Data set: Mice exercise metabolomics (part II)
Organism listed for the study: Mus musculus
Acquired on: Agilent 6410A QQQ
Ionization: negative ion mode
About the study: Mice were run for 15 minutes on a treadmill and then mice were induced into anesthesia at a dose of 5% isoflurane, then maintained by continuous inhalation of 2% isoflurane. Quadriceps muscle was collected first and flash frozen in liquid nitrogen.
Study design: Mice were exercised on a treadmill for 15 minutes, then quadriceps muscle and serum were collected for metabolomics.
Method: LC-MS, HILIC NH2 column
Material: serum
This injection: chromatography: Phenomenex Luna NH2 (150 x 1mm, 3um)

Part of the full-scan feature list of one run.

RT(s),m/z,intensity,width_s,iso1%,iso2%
1876,271.089,1.3e3,9,-,-
1876,152.942,1.0e3,32,-,-
1877,234.925,1.1e3,22,-,-
1879,227.205,1.8e3,42,-,-
1879,209.937,1.0e3,11,-,-
1879,473.281,7.6e2,20,-,-
1881,230.988,1.0e3,16,-,-
1881,280.988,7.9e2,14,-,-
1882,230.919,8.0e2,11,-,-
1883,121.033,1.2e3,54,-,-
1883,257.822,8.8e2,21,-,-
1883,235.001,8.5e2,8,-,-
1883,224.170,8.3e2,17,-,-
1883,234.006,8.0e2,6,-,-
1883,330.984,7.9e2,7,-,-
1883,134.898,7.8e2,17,-,-
1884,130.996,1.0e3,101,-,-
1884,286.107,8.2e2,9,-,-
1885,271.093,1.3e3,14,-,-
1885,225.086,1.1e3,11,-,-
1885,152.944,8.8e2,20,-,-
1885,291.101,8.1e2,13,-,-
1888,194.939,1.5e3,13,-,-
1888,265.036,1.2e3,34,-,-
1888,487.289,7.5e2,10,-,-
1888,380.978,7.3e2,47,-,-
1889,744.956,1.0e3,94,-,-
1889,122.971,8.5e2,18,-,-
1891,275.109,1.3e3,12,-,-
1891,230.922,7.5e2,21,-,-
1892,121.035,9.6e2,15,-,-
1893,98.956,9.8e2,60,-,-
1893,334.150,8.1e2,31,-,-
1894,272.886,9.7e2,11,-,-
1894,326.030,9.6e2,9,-,-
1894,330.980,8.7e2,6,-,-
1895,241.221,1.4e3,64,-,-
1895,230.991,1.0e3,11,-,-
1896,174.064,1.0e3,52,-,-
1896,225.087,8.7e2,5,-,-
